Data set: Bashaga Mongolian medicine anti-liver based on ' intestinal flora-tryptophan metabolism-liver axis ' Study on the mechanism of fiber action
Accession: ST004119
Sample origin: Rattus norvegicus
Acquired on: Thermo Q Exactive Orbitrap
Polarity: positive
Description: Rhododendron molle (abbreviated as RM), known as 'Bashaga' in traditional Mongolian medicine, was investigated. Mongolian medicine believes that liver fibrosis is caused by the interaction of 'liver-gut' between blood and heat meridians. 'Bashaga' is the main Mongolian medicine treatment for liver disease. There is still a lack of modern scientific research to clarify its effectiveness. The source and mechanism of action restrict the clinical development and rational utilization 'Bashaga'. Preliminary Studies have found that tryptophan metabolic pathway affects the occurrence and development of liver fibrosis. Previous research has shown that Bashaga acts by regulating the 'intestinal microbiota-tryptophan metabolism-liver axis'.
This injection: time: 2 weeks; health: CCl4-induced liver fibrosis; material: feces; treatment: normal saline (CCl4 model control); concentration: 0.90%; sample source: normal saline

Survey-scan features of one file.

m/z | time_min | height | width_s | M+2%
437.363 | 9.57 | 1.7e6 | 19 | -
341.266 | 9.57 | 1.6e6 | 11 | -
248.130 | 9.57 | 1.3e6 | 6 | -
495.308 | 9.57 | 1.3e6 | 9 | -
363.311 | 9.57 | 1.3e6 | 9 | -
385.293 | 9.57 | 1.3e6 | 6 | -
419.325 | 9.57 | 1.2e6 | 8 | -
380.337 | 9.57 | 1.1e6 | 6 | -
175.148 | 9.57 | 1.1e6 | 11 | -
265.253 | 9.57 | 1.0e6 | 11 | -
461.288 | 9.57 | 9.6e5 | 21 | -
161.133 | 9.57 | 9.4e5 | 19 | -
382.244 | 9.57 | 8.9e5 | 11 | -
455.315 | 9.57 | 8.9e5 | 13 | -
225.619 | 9.57 | 8.6e5 | 6 | -
297.241 | 9.57 | 8.4e5 | 11 | -
149.133 | 9.57 | 8.4e5 | 24 | -
163.148 | 9.57 | 7.8e5 | 11 | -
135.117 | 9.57 | 7.6e5 | 22 | -
384.241 | 9.57 | 7.5e5 | 6 | -
123.117 | 9.57 | 6.4e5 | 11 | -
397.343 | 9.57 | 6.0e5 | 13 | -
165.164 | 9.57 | 6.0e5 | 8 | -
174.957 | 9.57 | 5.7e5 | 30 | -
121.102 | 9.57 | 5.1e5 | 13 | -
415.321 | 9.57 | 4.8e5 | 13 | -
459.346 | 9.57 | 4.4e5 | 15 | -
689.455 | 9.57 | 3.8e5 | 19 | -
616.076 | 9.57 | 2.6e5 | 11 | -
133.033 | 9.57 | 2.2e5 | 37 | -
704.128 | 9.57 | 2.1e5 | 13 | -
354.932 | 9.57 | 1.8e5 | 45 | -
303.232 | 9.61 | 1.5e6 | 8 | -
371.295 | 9.61 | 5.9e5 | 8 | -
857.562 | 9.61 | 5.7e5 | 19 | -
838.027 | 9.61 | 4.2e5 | 19 | -
880.078 | 9.61 | 4.2e5 | 19 | -
631.454 | 9.61 | 4.1e5 | 32 | -
215.984 | 9.61 | 3.8e5 | 43 | -
860.040 | 9.61 | 3.8e5 | 13 | -
629.439 | 9.61 | 3.3e5 | 17 | -
750.477 | 9.61 | 3.0e5 | 26 | -
627.422 | 9.61 | 2.9e5 | 17 | -
629.475 | 9.61 | 2.9e5 | 13 | -
623.398 | 9.61 | 2.5e5 | 19 | -
813.536 | 9.64 | 8.7e5 | 19 | -
879.575 | 9.64 | 8.3e5 | 17 | -
835.550 | 9.64 | 8.1e5 | 19 | -
769.510 | 9.64 | 6.4e5 | 21 | -
791.524 | 9.64 | 6.3e5 | 26 | -
525.340 | 9.64 | 6.0e5 | 13 | -
833.480 | 9.64 | 5.7e5 | 19 | -
133.101 | 9.64 | 5.3e5 | 30 | -
771.988 | 9.64 | 5.2e5 | 19 | -
200.250 | 9.64 | 5.1e5 | 73 | -
747.999 | 9.64 | 4.8e5 | 26 | -
661.421 | 9.64 | 4.6e5 | 21 | -
794.001 | 9.64 | 4.6e5 | 24 | -
693.492 | 9.64 | 4.2e5 | 13 | -
676.096 | 9.64 | 3.9e5 | 24 | -
816.013 | 9.64 | 3.8e5 | 22 | -
501.356 | 9.64 | 3.8e5 | 17 | -
499.340 | 9.64 | 3.8e5 | 13 | -
368.425 | 9.64 | 3.6e5 | 32 | -
691.105 | 9.64 | 3.2e5 | 15 | -
498.328 | 9.64 | 2.9e5 | 24 | -
514.322 | 9.64 | 2.5e5 | 24 | -
130.166 | 9.64 | 2.2e5 | 26 | -
587.384 | 9.64 | 2.1e5 | 26 | -
245.190 | 9.68 | 2.2e6 | 6 | -
381.315 | 9.68 | 2.1e6 | 13 | -
219.175 | 9.68 | 2.0e6 | 9 | -
457.368 | 9.68 | 1.3e6 | 9 | -
409.347 | 9.68 | 1.2e6 | 9 | -
203.180 | 9.68 | 1.1e6 | 9 | -
207.175 | 9.68 | 1.0e6 | 9 | -
313.253 | 9.68 | 9.4e5 | 6 | -
177.164 | 9.68 | 7.3e5 | 13 | -
189.164 | 9.68 | 7.1e5 | 17 | -
215.179 | 9.68 | 5.6e5 | 6 | -
674.778 | 9.68 | 4.4e5 | 28 | -
958.623 | 9.68 | 4.1e5 | 19 | -
703.794 | 9.68 | 2.9e5 | 13 | -
119.086 | 9.68 | 2.7e5 | 13 | -
335.152 | 9.72 | 1.5e6 | 9 | -
487.324 | 9.72 | 8.1e5 | 9 | -
112.520 | 9.72 | 7.6e5 | 26 | -
357.279 | 9.72 | 7.4e5 | 9 | -
441.337 | 9.72 | 7.2e5 | 15 | -
337.147 | 9.72 | 4.9e5 | 9 | -
919.552 | 9.72 | 2.8e5 | 13 | -
443.808 | 9.72 | 2.7e5 | 30 | -
397.383 | 9.72 | 2.6e5 | 22 | -
663.481 | 9.75 | 6.5e5 | 13 | -
326.269 | 9.75 | 6.1e5 | 13 | -
467.327 | 9.79 | 2.0e6 | 7 | -
285.279 | 9.79 | 1.7e6 | 13 | -
226.619 | 9.79 | 1.5e6 | 9 | -
443.298 | 9.79 | 1.5e6 | 9 | -
417.244 | 9.79 | 1.5e6 | 28 | -
247.132 | 9.79 | 1.1e6 | 9 | -
914.597 | 9.79 | 1.1e6 | 24 | -
179.143 | 9.79 | 7.5e5 | 15 | -
225.619 | 9.79 | 6.7e5 | 9 | -
463.281 | 9.79 | 6.2e5 | 19 | -
517.353 | 9.79 | 6.0e5 | 7 | -
703.471 | 9.79 | 5.6e5 | 15 | -
659.769 | 9.79 | 5.3e5 | 28 | -
646.745 | 9.79 | 5.2e5 | 26 | -
495.344 | 9.79 | 4.6e5 | 17 | -
872.075 | 9.79 | 4.1e5 | 26 | -
939.088 | 9.79 | 3.7e5 | 15 | -
749.974 | 9.79 | 3.5e5 | 26 | -
772.490 | 9.79 | 3.4e5 | 24 | -
427.303 | 9.82 | 1.5e6 | 9 | -
936.610 | 9.82 | 7.3e5 | 15 | -
165.091 | 9.82 | 6.5e5 | 11 | -
917.074 | 9.82 | 6.0e5 | 24 | -
374.303 | 9.82 | 5.1e5 | 11 | -
959.125 | 9.82 | 5.1e5 | 24 | -
130.154 | 9.82 | 4.5e5 | 37 | -
352.321 | 9.82 | 4.5e5 | 13 | -
286.907 | 9.82 | 3.7e5 | 84 | -
619.381 | 9.82 | 3.3e5 | 19 | -
633.722 | 9.82 | 2.8e5 | 11 | -
959.626 | 9.82 | 2.4e5 | 19 | -
359.202 | 9.82 | 2.2e5 | 13 | -
705.947 | 9.82 | 2.2e5 | 26 | -
399.272 | 9.86 | 2.2e6 | 9 | -
870.571 | 9.86 | 2.2e6 | 19 | -
807.009 | 9.86 | 1.9e6 | 24 | -
291.232 | 9.86 | 1.8e6 | 9 | -
829.022 | 9.86 | 1.7e6 | 20 | -
892.583 | 9.86 | 1.6e6 | 17 | -
873.048 | 9.86 | 1.4e6 | 22 | -
895.060 | 9.86 | 1.1e6 | 17 | -
617.395 | 9.86 | 6.7e5 | 15 | -
645.093 | 9.86 | 6.4e5 | 15 | -
632.069 | 9.86 | 6.2e5 | 22 | -
785.999 | 9.86 | 6.2e5 | 32 | -
875.525 | 9.86 | 6.0e5 | 11 | -
399.326 | 9.86 | 5.9e5 | 9 | -
747.497 | 9.86 | 5.7e5 | 37 | -
615.743 | 9.86 | 5.4e5 | 28 | -
897.537 | 9.86 | 4.9e5 | 13 | -
725.484 | 9.86 | 4.8e5 | 24 | -
661.755 | 9.86 | 4.5e5 | 19 | -
259.206 | 9.86 | 4.3e5 | 19 | -
681.458 | 9.86 | 2.8e5 | 22 | -
826.544 | 9.90 | 2.2e6 | 24 | -
805.033 | 9.90 | 2.0e6 | 26 | -
851.035 | 9.90 | 1.4e6 | 24 | -
415.357 | 9.90 | 1.2e6 | 9 | -
497.360 | 9.90 | 1.2e6 | 11 | -
455.351 | 9.90 | 1.1e6 | 13 | -
423.326 | 9.90 | 1.1e6 | 11 | -
805.534 | 9.90 | 9.0e5 | 24 | -
457.368 | 9.90 | 8.9e5 | 11 | -
831.498 | 9.90 | 7.9e5 | 17 | -
630.418 | 9.90 | 6.5e5 | 28 | -
490.309 | 9.90 | 5.6e5 | 20 | -
853.511 | 9.90 | 4.9e5 | 26 | -
602.719 | 9.90 | 4.7e5 | 37 | -
588.044 | 9.90 | 3.6e5 | 11 | -
555.294 | 9.90 | 2.3e5 | 15 | -
604.369 | 9.90 | 2.1e5 | 13 | -
443.315 | 9.93 | 1.6e6 | 6 | -
464.290 | 9.93 | 1.2e6 | 11 | -
191.107 | 9.93 | 8.1e5 | 15 | -
132.035 | 9.93 | 6.2e5 | 26 | -
425.305 | 9.93 | 5.9e5 | 11 | -
225.185 | 9.93 | 4.7e5 | 11 | -
130.154 | 9.93 | 4.7e5 | 15 | -
165.128 | 9.93 | 3.8e5 | 26 | -
211.169 | 9.93 | 3.7e5 | 13 | -
181.159 | 9.93 | 3.7e5 | 13 | -
167.143 | 9.93 | 3.6e5 | 15 | -
205.123 | 9.93 | 3.3e5 | 17 | -
153.128 | 9.93 | 2.5e5 | 13 | -
796.016 | 9.93 | 2.5e5 | 15 | -
556.406 | 9.93 | 2.4e5 | 32 | -
716.444 | 9.93 | 2.1e5 | 24 | -
446.265 | 9.97 | 2.0e6 | 26 | -
350.290 | 9.97 | 1.5e6 | 9 | -
355.246 | 9.97 | 1.5e6 | 9 | -
294.279 | 9.97 | 1.1e6 | 11 | -
284.911 | 9.97 | 9.1e5 | 71 | -
333.264 | 9.97 | 5.7e5 | 11 | -
601.068 | 9.97 | 5.0e5 | 17 | -
199.169 | 9.97 | 4.8e5 | 15 | -
411.326 | 9.97 | 4.0e5 | 9 | -
425.378 | 9.97 | 3.7e5 | 24 | -
784.022 | 9.97 | 3.5e5 | 26 | -
325.937 | 9.97 | 3.1e5 | 45 | -
409.347 | 10.00 | 1.1e6 | 9 | -
427.357 | 10.00 | 1.0e6 | 9 | -
809.485 | 10.00 | 6.2e5 | 22 | -
451.318 | 10.00 | 5.5e5 | 11 | -
490.810 | 10.00 | 3.5e5 | 17 | -
425.342 | 10.04 | 2.0e6 | 9 | -
760.505 | 10.04 | 1.9e6 | 28 | -
738.492 | 10.04 | 1.7e6 | 28 | -
784.996 | 10.04 | 1.6e6 | 24 | -
762.982 | 10.04 | 1.4e6 | 28 | -
443.352 | 10.04 | 1.2e6 | 13 | -
740.970 | 10.04 | 1.2e6 | 30 | -
407.331 | 10.04 | 8.4e5 | 6 | -
429.337 | 10.04 | 6.6e5 | 15 | -
380.316 | 10.04 | 6.0e5 | 9 | -
201.235 | 10.04 | 5.3e5 | 45 | -
787.474 | 10.04 | 5.0e5 | 24 | -
661.407 | 10.04 | 4.5e5 | 13 | -
891.521 | 10.04 | 4.1e5 | 28 | -
806.035 | 10.04 | 3.1e5 | 30 | -
774.004 | 10.04 | 2.9e5 | 17 | -
309.279 | 10.04 | 2.8e5 | 17 | -
441.331 | 10.04 | 2.7e5 | 24 | -
605.314 | 10.04 | 1.6e5 | 15 | -
782.518 | 10.08 | 1.9e6 | 26 | -
336.290 | 10.08 | 8.1e5 | 9 | -
618.414 | 10.08 | 5.3e5 | 13 | -
719.959 | 10.08 | 4.4e5 | 17 | -
721.433 | 10.08 | 4.0e5 | 24 | -
417.208 | 10.08 | 2.7e5 | 13 | -
786.501 | 10.08 | 2.4e5 | 22 | -
716.479 | 10.11 | 1.4e6 | 26 | -
200.228 | 10.11 | 1.3e6 | 60 | -
329.248 | 10.11 | 1.2e6 | 9 | -
718.957 | 10.11 | 9.8e5 | 28 | -
110.522 | 10.11 | 8.8e5 | 13 | -
446.766 | 10.11 | 8.6e5 | 32 | -
694.465 | 10.11 | 7.9e5 | 28 | -
596.402 | 10.11 | 7.4e5 | 13 | -
743.447 | 10.11 | 4.9e5 | 28 | -
427.304 | 10.11 | 3.9e5 | 9 | -
200.220 | 10.11 | 2.9e5 | 115 | -
282.911 | 10.11 | 2.9e5 | 37 | -
805.486 | 10.11 | 1.9e5 | 19 | -
429.373 | 10.15 | 1.8e6 | 17 | -
120.026 | 10.15 | 1.8e6 | 47 | -
158.986 | 10.15 | 1.4e6 | 45 | -
574.388 | 10.15 | 1.2e6 | 9 | -
109.522 | 10.15 | 1.2e6 | 62 | -
696.944 | 10.15 | 7.1e5 | 19 | -
114.017 | 10.15 | 7.0e5 | 62 | -
469.329 | 10.15 | 6.9e5 | 9 | -
108.518 | 10.15 | 5.8e5 | 49 | -
765.460 | 10.15 | 4.9e5 | 26 | -
243.002 | 10.15 | 3.8e5 | 60 | -
354.300 | 10.15 | 3.4e5 | 13 | -
381.352 | 10.15 | 3.3e5 | 24 | -
354.932 | 10.15 | 3.2e5 | 43 | -
533.294 | 10.15 | 3.0e5 | 17 | -
100.012 | 10.15 | 3.0e5 | 49 | -
109.516 | 10.15 | 2.9e5 | 19 | -
552.375 | 10.18 | 1.1e6 | 13 | -
378.334 | 10.18 | 8.9e5 | 13 | -
115.965 | 10.18 | 8.3e5 | 49 | -
554.852 | 10.18 | 7.1e5 | 13 | -
117.960 | 10.18 | 3.8e5 | 39 | -
111.024 | 10.18 | 3.2e5 | 17 | -
101.509 | 10.18 | 3.1e5 | 26 | -
530.362 | 10.22 | 1.0e6 | 11 | -
191.107 | 10.22 | 6.3e5 | 8 | -
142.987 | 10.22 | 5.9e5 | 43 | -
235.133 | 10.22 | 5.4e5 | 17 | -
717.482 | 10.22 | 5.2e5 | 28 | -
674.930 | 10.22 | 5.2e5 | 24 | -
672.453 | 10.22 | 5.1e5 | 24 | -
100.957 | 10.22 | 4.3e5 | 43 | -
650.941 | 10.22 | 4.1e5 | 19 | -
425.305 | 10.22 | 3.8e5 | 11 | -
457.331 | 10.22 | 3.0e5 | 24 | -
352.321 | 10.22 | 3.0e5 | 15 | -
257.226 | 10.22 | 3.0e5 | 11 | -
160.984 | 10.22 | 2.9e5 | 19 | -
493.254 | 10.22 | 2.4e5 | 17 | -
217.195 | 10.25 | 2.0e6 | 9 | -
475.286 | 10.25 | 1.8e6 | 26 | -
140.991 | 10.25 | 1.6e6 | 58 | -
723.388 | 10.25 | 1.6e6 | 9 | -
112.520 | 10.25 | 1.5e6 | 56 | -
111.519 | 10.25 | 1.5e6 | 30 | -
145.050 | 10.25 | 1.5e6 | 9 | -
127.039 | 10.25 | 1.4e6 | 9 | -
100.511 | 10.25 | 1.4e6 | 58 | -
463.282 | 10.25 | 1.1e6 | 11 | -
365.321 | 10.25 | 1.0e6 | 6 | -
532.839 | 10.25 | 9.6e5 | 11 | -
510.826 | 10.25 | 8.4e5 | 6 | -
177.164 | 10.25 | 8.1e5 | 9 | -
175.148 | 10.25 | 7.3e5 | 15 | -
142.984 | 10.25 | 6.1e5 | 26 | -
203.180 | 10.25 | 5.9e5 | 9 | -
189.164 | 10.25 | 5.6e5 | 15 | -
508.349 | 10.25 | 5.4e5 | 13 | -
306.279 | 10.25 | 4.8e5 | 6 | -
497.324 | 10.25 | 4.5e5 | 65 | -
191.180 | 10.25 | 4.3e5 | 9 | -
663.481 | 10.25 | 3.4e5 | 15 | -
166.991 | 10.25 | 3.2e5 | 37 | -
628.427 | 10.25 | 3.0e5 | 24 | -
519.330 | 10.25 | 3.0e5 | 15 | -
664.489 | 10.25 | 2.9e5 | 19 | -
397.311 | 10.25 | 2.9e5 | 17 | -
208.015 | 10.25 | 2.6e5 | 28 | -
157.989 | 10.25 | 2.4e5 | 22 | -
612.323 | 10.25 | 2.4e5 | 41 | -
120.528 | 10.25 | 2.2e5 | 19 | -
644.460 | 10.25 | 2.0e5 | 13 | -
540.535 | 10.29 | 2.2e6 | 11 | -
361.167 | 10.29 | 1.6e6 | 7 | -
954.636 | 10.29 | 8.8e5 | 9 | -
112.519 | 10.29 | 7.5e5 | 54 | -
280.235 | 10.29 | 7.3e5 | 9 | -
165.991 | 10.29 | 5.6e5 | 47 | -
383.331 | 10.29 | 4.7e5 | 19 | -
959.591 | 10.29 | 3.7e5 | 13 | -
721.936 | 10.29 | 3.4e5 | 26 | -
916.569 | 10.29 | 3.3e5 | 11 | -
100.014 | 10.29 | 3.2e5 | 43 | -
650.439 | 10.29 | 2.9e5 | 30 | -
483.372 | 10.29 | 2.8e5 | 15 | -
211.011 | 10.29 | 2.7e5 | 34 | -
186.222 | 10.29 | 2.2e5 | 19 | -
443.352 | 10.33 | 1.4e6 | 9 | -
132.035 | 10.33 | 1.2e6 | 41 | -
391.321 | 10.33 | 1.2e6 | 9 | -
453.300 | 10.33 | 8.0e5 | 7 | -
133.033 | 10.33 | 5.4e5 | 19 | -
167.982 | 10.33 | 2.2e5 | 43 | -
110.522 | 10.36 | 2.2e6 | 51 | -
394.332 | 10.36 | 2.1e6 | 11 | -
312.290 | 10.36 | 1.7e6 | 11 | -
481.293 | 10.36 | 9.6e5 | 9 | -
587.426 | 10.36 | 7.4e5 | 15 | -
866.583 | 10.36 | 6.5e5 | 17 | -
153.994 | 10.36 | 6.3e5 | 79 | -
178.991 | 10.36 | 5.9e5 | 49 | -
145.981 | 10.36 | 4.5e5 | 52 | -
532.378 | 10.36 | 3.7e5 | 9 | -
111.017 | 10.36 | 3.0e5 | 56 | -
195.994 | 10.36 | 2.4e5 | 34 | -
393.352 | 10.40 | 2.1e6 | 9 | -
143.981 | 10.40 | 2.0e6 | 62 | -
822.557 | 10.40 | 7.5e5 | 13 | -
778.531 | 10.40 | 5.6e5 | 15 | -
523.372 | 10.40 | 5.5e5 | 17 | -
113.519 | 10.40 | 3.6e5 | 30 | -
525.850 | 10.40 | 2.2e5 | 13 | -
282.279 | 10.43 | 2.2e6 | 8 | -
256.264 | 10.43 | 1.8e6 | 8 | -
200.228 | 10.43 | 1.6e6 | 32 | -
565.411 | 10.43 | 1.4e6 | 8 | -
455.350 | 10.43 | 1.3e6 | 8 | -
495.345 | 10.43 | 1.1e6 | 8 | -
121.024 | 10.43 | 8.3e5 | 51 | -
501.358 | 10.43 | 7.7e5 | 21 | -
734.504 | 10.43 | 5.7e5 | 13 | -
198.017 | 10.43 | 4.0e5 | 49 | -
130.534 | 10.43 | 4.0e5 | 15 | -
221.012 | 10.43 | 2.8e5 | 57 | -
958.667 | 10.43 | 2.7e5 | 8 | -
139.994 | 10.43 | 2.1e5 | 32 | -
226.012 | 10.47 | 1.2e6 | 88 | -
543.899 | 10.47 | 1.1e6 | 8 | -
455.316 | 10.47 | 9.5e5 | 6 | -
631.455 | 10.47 | 7.8e5 | 17 | -
431.352 | 10.47 | 6.1e5 | 43 | -
140.986 | 10.47 | 5.5e5 | 51 | -
142.991 | 10.47 | 5.1e5 | 39 | -
182.022 | 10.47 | 5.1e5 | 34 | -
228.008 | 10.47 | 5.0e5 | 55 | -
870.615 | 10.47 | 4.9e5 | 15 | -
914.641 | 10.47 | 4.4e5 | 15 | -
224.012 | 10.47 | 3.8e5 | 28 | -
389.249 | 10.47 | 3.4e5 | 15 | -
180.990 | 10.47 | 3.3e5 | 34 | -
172.957 | 10.47 | 3.3e5 | 36 | -
374.727 | 10.47 | 3.1e5 | 26 | -
513.339 | 10.47 | 2.9e5 | 17 | -
180.022 | 10.47 | 2.2e5 | 15 | -
112.024 | 10.47 | 2.0e5 | 34 | -
575.467 | 10.51 | 1.2e6 | 40 | -
523.862 | 10.51 | 1.2e6 | 9 | -
263.237 | 10.51 | 1.1e6 | 11 | -
248.140 | 10.51 | 1.1e6 | 11 | -
613.444 | 10.51 | 1.1e6 | 15 | -
645.470 | 10.51 | 7.1e5 | 13 | -
141.959 | 10.51 | 6.7e5 | 26 | -
133.530 | 10.51 | 6.6e5 | 66 | -
659.449 | 10.51 | 6.5e5 | 15 | -
573.451 | 10.51 | 5.7e5 | 45 | -
545.383 | 10.51 | 5.2e5 | 32 | -
611.428 | 10.51 | 5.0e5 | 11 | -
371.241 | 10.51 | 4.9e5 | 17 | -
188.979 | 10.51 | 4.8e5 | 19 | -
896.630 | 10.51 | 4.4e5 | 21 | -
629.474 | 10.51 | 4.4e5 | 21 | -
665.496 | 10.51 | 4.1e5 | 17 | -
